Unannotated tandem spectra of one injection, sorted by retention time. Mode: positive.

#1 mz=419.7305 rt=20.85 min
ABUNDANT (over 50%): 159.091 187.089
LESS ABUNDANT (10 to 50%): 255.152 272.182 130.067 132.082 188.071 171.109 380.148 160.101 200.141 253.088 311.080 170.061 229.082 245.086 416.376 201.111 216.087 148.047 158.961 346.131 238.136 368.710 233.161 313.172 378.684 399.164 322.164 417.274 264.044 212.011 228.066 293.710 228.177 357.901

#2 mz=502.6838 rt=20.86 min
ABUNDANT (over 50%): 158.118
LESS ABUNDANT (10 to 50%): 228.137 279.172 302.150 302.121 159.120 272.179 341.219 132.101 374.149 343.163 166.091 174.060 200.152 261.090 369.170 215.138 410.216 376.184 303.128 414.241 265.147 408.280 445.152 395.747 82.086 342.251 396.222 295.078 371.188 362.190 292.110 372.127 409.234 282.191 127.075

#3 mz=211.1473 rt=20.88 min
ABUNDANT (over 50%): 156.974 154.074 138.124 131.008 143.067 138.963
LESS ABUNDANT (10 to 50%): 200.127 120.158 121.990 140.957 156.014 160.913 147.081 130.978 156.992 176.981 137.078 171.025 178.910 121.954 157.955 147.044 167.921 194.926 128.066 153.068 115.010 201.118 165.050 184.144 141.965 168.076 129.938 151.914 168.019 141.052

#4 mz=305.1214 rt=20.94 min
ABUNDANT (over 50%): 259.111 213.109
LESS ABUNDANT (10 to 50%): 146.026 244.228 172.078 132.104 260.113 214.107 245.236 218.085 200.202 144.003 172.106 263.903 130.040
LOW ABUNDANCE (up to 10%): 193.997 280.117 228.982 288.100 147.033 220.907 247.094 199.107 227.156 146.074 182.029 270.052 288.243 275.037 300.189 204.812 234.241 144.085 276.101 189.077 289.141

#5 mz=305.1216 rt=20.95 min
ABUNDANT (over 50%): 172.079 132.104 244.223 146.028
LESS ABUNDANT (10 to 50%): 158.974 141.003 170.054 213.109 227.882 199.079 114.097 49.923 165.042 139.094 173.082 226.076 171.991 183.045 192.099 202.114 223.044 288.016 116.018 120.082 142.054 164.038 221.114 223.087 173.038 154.053 174.853 255.888 115.116 123.077 156.174 174.078

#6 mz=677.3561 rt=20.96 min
ABUNDANT (over 50%): 229.155 174.090
LESS ABUNDANT (10 to 50%): 349.150 202.080 201.125 207.115 345.176 243.136 215.137 564.320 120.080 344.181 546.214 376.222 304.164 247.138 329.287 199.185 455.261 342.214 230.139 302.118 402.073 332.161 334.685 311.139 406.767 438.699 288.205 136.076 171.116 185.168 219.144 343.233 361.196 414.204

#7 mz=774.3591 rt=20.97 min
ABUNDANT (over 50%): 388.097
LESS ABUNDANT (10 to 50%): 231.064 229.155 273.070 501.183 158.046 473.186 344.147 370.094 203.065 229.116 431.173 259.093 143.082 372.179 316.148 413.167
LOW ABUNDANCE (up to 10%): 215.137 502.190 572.219 130.052 129.097 389.106 243.137 185.135 157.136 232.064 360.111 483.178 298.137 166.091 256.173 334.169 324.087 415.173 289.130

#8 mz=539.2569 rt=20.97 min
ABUNDANT (over 50%): 263.139
LESS ABUNDANT (10 to 50%): 297.155 325.151 489.483 264.148 498.495 480.491 438.231 498.989 166.088 249.126 267.143
LOW ABUNDANCE (up to 10%): 132.104 229.161 189.124 171.111 240.186 500.280 120.077 150.062 367.180 268.141 326.151 129.100 442.480 453.248 480.986 524.285 444.679 446.858 483.335 277.116 382.226 468.266 249.158 130.053

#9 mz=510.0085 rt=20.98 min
ABUNDANT (over 50%): 200.141 201.138
LESS ABUNDANT (10 to 50%): 279.166 229.113 506.256 201.131 228.137 159.115 341.221 229.135 508.248 231.175 187.105 263.139 284.199 342.217 343.223 410.214 120.086 144.082 376.187 341.252 295.153 302.094 184.104 203.118 345.218 385.681 410.650 130.065 166.089 160.109 382.132 394.164 449.160 507.252

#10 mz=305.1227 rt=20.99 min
ABUNDANT (over 50%): 172.080
LESS ABUNDANT (10 to 50%): 244.225 145.039 255.031 120.082 213.105 147.042 146.119 245.233 116.939 158.999 116.018 150.101 136.027 139.050 136.007 200.923 172.939 251.064 168.087 192.063 211.049 156.172 230.091 188.039 199.112 216.947 238.875 244.097 250.998 253.043 246.966 106.924 132.097 118.030 121.060

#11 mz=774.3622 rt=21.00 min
ABUNDANT (over 50%): 388.099
LESS ABUNDANT (10 to 50%): 231.061 273.074 229.158 501.185 203.064 474.188 158.043 473.190 389.104 229.185 201.125 526.227 203.142 413.165
LOW ABUNDANCE (up to 10%): 360.102 554.193 120.078 342.085 572.219 232.093 502.184 298.131 136.070 232.066 132.099 230.164 259.096 202.078 312.210 292.144 212.103 250.129 343.201 229.119 172.077

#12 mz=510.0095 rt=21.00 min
ABUNDANT (over 50%): 200.139
LESS ABUNDANT (10 to 50%): 228.135 507.238 229.121 341.216 279.170 159.092 201.129 173.132 508.250 166.087 120.085 155.120 263.138 156.101 235.111 342.212 456.264 393.176 229.160 199.185 223.120 143.117 245.187 399.172 397.281 217.124 272.171 159.120 169.155 251.140 481.222 507.337 209.123 246.137 247.130

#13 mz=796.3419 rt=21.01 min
ABUNDANT (over 50%): 796.330 409.242 229.154
LESS ABUNDANT (10 to 50%): 169.098 524.273 413.227 201.123 683.250 120.083 230.156 231.065 507.270 525.264 411.259 526.198 385.232 399.228 202.098 414.241 436.216 639.298 342.217 141.097 145.098 186.090 137.080 217.120 446.207 205.094 296.158 631.334 214.162 308.678 385.080 432.226 488.780

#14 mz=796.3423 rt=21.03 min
ABUNDANT (over 50%): 796.332 229.157 410.088 409.243 524.270 216.107
LESS ABUNDANT (10 to 50%): 201.127 173.131 683.237 136.075 639.292 410.171 231.062 171.064 525.304 338.095 132.080 241.111 525.264 313.166 300.161 157.128 169.135 199.090 372.234 606.237 242.193 370.146 185.068 370.211 159.086 244.093 296.203 408.236 425.214 456.220

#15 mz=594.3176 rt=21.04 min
ABUNDANT (over 50%): 201.123 316.150 280.091 215.137 173.130 411.134
LESS ABUNDANT (10 to 50%): 297.158 314.173 213.130 358.123 202.123 229.122 159.086 166.088 158.118 230.131 279.169 582.336 199.178 591.296 365.125 317.155 340.186 195.074 446.173 110.074 141.861 183.050 280.197 555.752 229.151 124.113 135.000 412.114 412.146 239.185

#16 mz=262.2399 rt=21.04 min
ABUNDANT (over 50%): 139.024 120.056 200.932 154.053 158.050
LESS ABUNDANT (10 to 50%): 154.157 172.191 195.051 198.933 224.089 162.919 174.038 132.967 170.061 254.063 247.250 128.005 134.944 156.039 178.003 213.034 254.964 64.983 120.077 143.071 156.978 218.934 221.036 227.036 135.118 157.019 177.026 180.119 118.932 130.063 157.069

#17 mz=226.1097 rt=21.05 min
ABUNDANT (over 50%): 120.954 138.966 121.956
LESS ABUNDANT (10 to 50%): 159.021 134.947 166.962 179.056 151.091 178.032 109.901 190.018 156.978 122.951 164.966 190.990 130.925 211.013 158.979 140.963 175.008 176.970 183.074 157.980 162.898 163.030 137.003 215.059 128.931 175.037 182.091 153.033 174.981 116.928 187.012 184.970 176.896

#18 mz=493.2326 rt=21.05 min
ABUNDANT (over 50%): 380.136 493.229 396.145 120.083 249.053
LESS ABUNDANT (10 to 50%): 187.157 215.143 352.198 231.105 233.163 267.034 206.084 362.149 440.199 267.164 394.146 425.149 272.101 296.127 249.124 424.186 470.227 133.087 326.655 129.067 130.105 255.122 299.087 64.014 156.083 235.070 348.142 172.095 200.115 229.160 314.071

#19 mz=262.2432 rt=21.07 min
ABUNDANT (over 50%): 200.200 121.994 170.059 120.978 140.003
LESS ABUNDANT (10 to 50%): 262.243 201.210 135.004 160.943 133.052 168.943 234.955 148.987 156.990 180.907 201.061 184.079 208.920 217.061 228.062 103.941 135.057 120.086 157.044 167.213 174.966 237.025 132.109 231.072 116.932 181.031 189.041 118.975 144.036 128.917 138.982

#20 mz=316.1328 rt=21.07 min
ABUNDANT (over 50%): 146.060 130.067 188.072 159.092 132.081 170.058
LESS ABUNDANT (10 to 50%): 144.081 160.096 142.062 187.089 189.076 131.067 147.064 162.133 220.903 119.064 199.090 160.116 228.071 141.017 144.156 145.973 118.066 118.923 189.029 46.939 225.102 173.101 204.024 241.108 242.905 259.034 310.140 118.083 185.060 239.056

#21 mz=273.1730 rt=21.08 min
ABUNDANT (over 50%): 234.955 216.939
LESS ABUNDANT (10 to 50%): 198.930 167.918 235.951 131.001 170.052 128.063 186.931 203.081 121.987 183.080 159.096 165.196 138.060 135.007 147.073 247.047 120.081 132.080 186.059 163.122 167.023 194.998 147.985 166.017 193.031 252.948 114.092 270.320 132.054 158.984 130.064 134.045 143.076 213.188

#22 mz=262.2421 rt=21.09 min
ABUNDANT (over 50%): 200.201
LESS ABUNDANT (10 to 50%): 201.207 156.177 198.934 216.938 234.948 218.939 130.065 141.050 199.938 184.992 190.092
LOW ABUNDANCE (up to 10%): 125.008 156.056 241.945 144.092 221.134 115.049 120.964 185.022 197.064 224.041 167.023 172.158 224.202 246.073 258.034 72.902 132.082 140.057 170.077 132.100 183.045 124.014 154.988 158.025

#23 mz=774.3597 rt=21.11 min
ABUNDANT (over 50%): 388.100
LESS ABUNDANT (10 to 50%): 231.061 501.181 158.045 273.072 389.098 473.180 203.065 132.103 185.124 344.155 272.133 203.140 187.104 360.096 437.174 157.100 300.165 342.103 361.094 573.227 474.194 185.108 314.148 374.183 572.215
LOW ABUNDANCE (up to 10%): 408.232 502.191 64.955 242.168 289.022 370.092 387.225 501.240 172.077 240.141

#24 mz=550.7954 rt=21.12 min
ABUNDANT (over 50%): 270.179 276.136 325.153
LESS ABUNDANT (10 to 50%): 185.166 120.080 171.112 297.160 165.102 280.172 166.084 259.111 279.165 143.118 213.159 130.062 144.122 215.138 263.133 201.088 316.118 229.161 298.151 219.141 167.088 389.216 248.147 271.190 297.198 447.236 132.102 445.247 393.148 356.272 293.691 325.323 406.667

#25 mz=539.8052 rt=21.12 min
ABUNDANT (over 50%): 297.158 325.150 189.125
LESS ABUNDANT (10 to 50%): 298.164 212.104 201.122 297.196 438.230 299.190 442.481 499.004 498.492 524.277 263.098 453.242 313.153 166.086 507.266 120.084 118.086 395.485 342.209 263.105 356.218 317.174 326.172 396.130 509.507 243.139 480.465 537.293 133.090 242.149 264.148 443.020 386.979

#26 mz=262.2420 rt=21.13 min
ABUNDANT (over 50%): 200.202
LESS ABUNDANT (10 to 50%): 156.175 236.945 120.084 200.925
LOW ABUNDANCE (up to 10%): 157.191 198.924 199.948 262.240 154.163 162.934 132.002 201.204 161.155 140.058 216.940 124.928 244.222 146.133 139.019 179.916 142.067 166.110 152.078 173.075 214.954 151.077 227.091 170.046 236.062 172.029 225.049 122.980 126.093 174.086 176.112

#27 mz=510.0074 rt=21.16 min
ABUNDANT (over 50%): 229.117
LESS ABUNDANT (10 to 50%): 201.127 507.239 274.122 279.174 284.199 506.265 171.115 239.173 284.107 365.192 227.177 231.169 394.176 187.105 302.110 507.167 235.112 508.332 263.145 86.001 203.132 382.918 120.083 415.201 417.761 159.093 167.090 240.183 402.173 297.151 383.291 463.183 267.171 508.245 183.118

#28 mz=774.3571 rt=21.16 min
ABUNDANT (over 50%): 388.099
LESS ABUNDANT (10 to 50%): 473.188 273.069 231.059 389.100 203.139 201.119 157.096 501.180 185.058 204.152 572.222 158.046 203.063 370.091 324.088 245.128 229.114 300.159 197.143 316.146 326.180 388.138 360.104 245.067 267.136 256.143 159.092 211.142 371.135 143.079 195.115 231.166 293.073 502.183 151.089

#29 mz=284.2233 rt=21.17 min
ABUNDANT (over 50%): 130.062 140.002 120.082 186.934 155.067 255.119 194.971 178.904 130.078 134.993 207.062 168.920 199.003 282.057
LESS ABUNDANT (10 to 50%): 196.938 215.073 227.891 165.060 206.003 164.045 261.038 141.026 226.130 280.950 140.036 185.049 128.039 191.037 199.070 209.955 272.098 192.979 158.012 122.997 153.006 162.954

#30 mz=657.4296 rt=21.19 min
ABUNDANT (over 50%): 300.154 229.153 199.179 284.200 227.180 385.252 413.248 171.113 285.204
LESS ABUNDANT (10 to 50%): 187.070 245.186 129.099 136.076 240.132 357.209 229.126 229.096 655.403 220.115 243.139 272.159 390.169 323.243 334.147 596.302 159.073 165.114 211.077 227.100 404.145 263.129 266.145 281.166 527.321 166.084 273.152

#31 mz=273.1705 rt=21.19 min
ABUNDANT (over 50%): 198.931 238.052 234.952 130.065 177.042 216.943 239.062
LESS ABUNDANT (10 to 50%): 180.917 161.005 203.087 123.088 252.914 117.062 139.015 193.021 120.924 226.929 254.875 199.939 207.083 132.082 172.939 168.091 243.104 133.078 212.982 224.048 159.066 171.061 202.081 208.026 150.918 163.013 198.975 210.006 227.133

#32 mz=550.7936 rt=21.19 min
ABUNDANT (over 50%): 276.135 270.181 279.174 143.119 297.157 120.081 185.165
LESS ABUNDANT (10 to 50%): 229.121 165.103 166.090 213.160 171.114 136.075 205.099 384.269 355.270 325.148 319.145 500.685 438.230 277.131 346.153 546.274 271.205 389.218 383.256 159.092 259.112 325.189 463.177 465.175 507.505 480.511 280.177 277.110 372.189

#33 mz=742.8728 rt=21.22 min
ABUNDANT (over 50%): 333.121 246.090 229.149
LESS ABUNDANT (10 to 50%): 201.118 288.205 298.139 417.249 480.194 237.117 349.152 120.080 201.067 272.127 207.109 452.188 173.093 371.193 218.093 431.201 247.097 229.071 459.262 600.849 740.374 448.222 215.135 315.106 373.167 564.320 286.160 313.143 413.175 101.925 270.147 414.244 425.719

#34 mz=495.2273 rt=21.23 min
ABUNDANT (over 50%): 396.154 380.142
LESS ABUNDANT (10 to 50%): 397.155 267.171 495.221 199.181 493.253 169.138 267.057 493.225 318.108 337.123 267.110 233.162 188.145 368.671 404.309 134.073 452.237 184.117 351.009 401.224 221.140 297.974 435.245 129.075 132.104 186.086 266.077 268.981 336.156 382.711 470.279 493.184 208.103 309.055

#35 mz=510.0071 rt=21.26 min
ABUNDANT (over 50%): 201.124 229.118 279.170 508.242
LESS ABUNDANT (10 to 50%): 507.243 120.079 132.100 507.298 263.140 387.197 296.166 282.147 286.129 347.757 194.110 199.095 272.164 423.653 332.169 231.051 217.102 316.192 324.118 385.177 461.224 158.901 235.289 300.106 371.142 394.173 442.296 447.139 470.132 273.166 294.108 158.122

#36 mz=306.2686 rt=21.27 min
ABUNDANT (over 50%): 238.056 200.201 244.227 202.075 240.053 132.102
LESS ABUNDANT (10 to 50%): 213.103 172.078 146.025 130.067 140.008 158.979 146.117 239.057 269.170 160.969 207.074 131.917 108.886 288.897 160.071 237.888 89.991 211.930 115.928 163.000 156.056 262.086 128.063 130.037 208.757 250.204 301.133 119.060 165.001 177.015

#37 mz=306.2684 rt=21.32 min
ABUNDANT (over 50%): 238.056 244.229 132.101
LESS ABUNDANT (10 to 50%): 240.050 146.119 203.087 200.203 245.228 213.107 172.081 156.176 239.060 223.039 202.079 249.017 158.971 195.240 153.018 146.067 94.027 188.052 132.082 184.211 225.016 130.052 176.088 298.087 121.992 165.070 178.123 245.085 271.069
LOW ABUNDANCE (up to 10%): 121.040 211.042 137.031 186.032

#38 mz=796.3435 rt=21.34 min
ABUNDANT (over 50%): 796.332 409.249 524.275
LESS ABUNDANT (10 to 50%): 120.079 173.132 201.124 683.252 169.132 155.081 243.131 639.283 233.168 410.256 459.197 402.312 565.257 640.279 397.199 525.276 217.081 261.128 526.219 225.186 208.074 265.095 410.083 132.087 183.158 262.125 287.179 141.111 198.092 211.146 346.123 420.198 500.712

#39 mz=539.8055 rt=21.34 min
ABUNDANT (over 50%): 325.155 297.157
LESS ABUNDANT (10 to 50%): 189.125 120.082 442.484 424.473 201.122 451.490 453.248 136.074 498.492 212.106 129.106 395.488 313.139 229.124 498.994 410.247 342.218 263.105 438.232 537.267 300.172 155.082 298.159 500.476 455.257 428.144 173.130 505.064 284.168 414.192 537.324 169.137 172.116 280.227

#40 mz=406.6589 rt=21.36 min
ABUNDANT (over 50%): 350.101 329.101 136.077 201.129 318.108 371.157 138.102 158.052 219.149 200.138 305.126 362.073
LESS ABUNDANT (10 to 50%): 330.137 337.160 381.226 398.139 141.104 150.047 135.081 155.084 275.101 187.154 213.111 340.894 163.041 245.134 253.103 316.093 317.024 318.172 323.220 157.064 182.128 219.107 283.106 303.159

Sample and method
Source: Homo sapiens
Mass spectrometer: maXis
Preparation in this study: Sputum collected in liquid nitrogen dewar; extracted with ethyl acetate and methanol; 1 hour HPLC run on maXis QTOF.
Study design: Sputum samples from cystic fibrosis patients were collected at a clinic and extracted with organic solvents. The study profiles metabolites in sputum by HPLC-MS, with extracted versus stored sample sets apparently compared.
Sample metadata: method: maXis, HPLC 1 hour; clinical group: cystic fibrosis; material: sputum
Project: HPLC CF Sputa Ex v St May 2014 maxis
Repository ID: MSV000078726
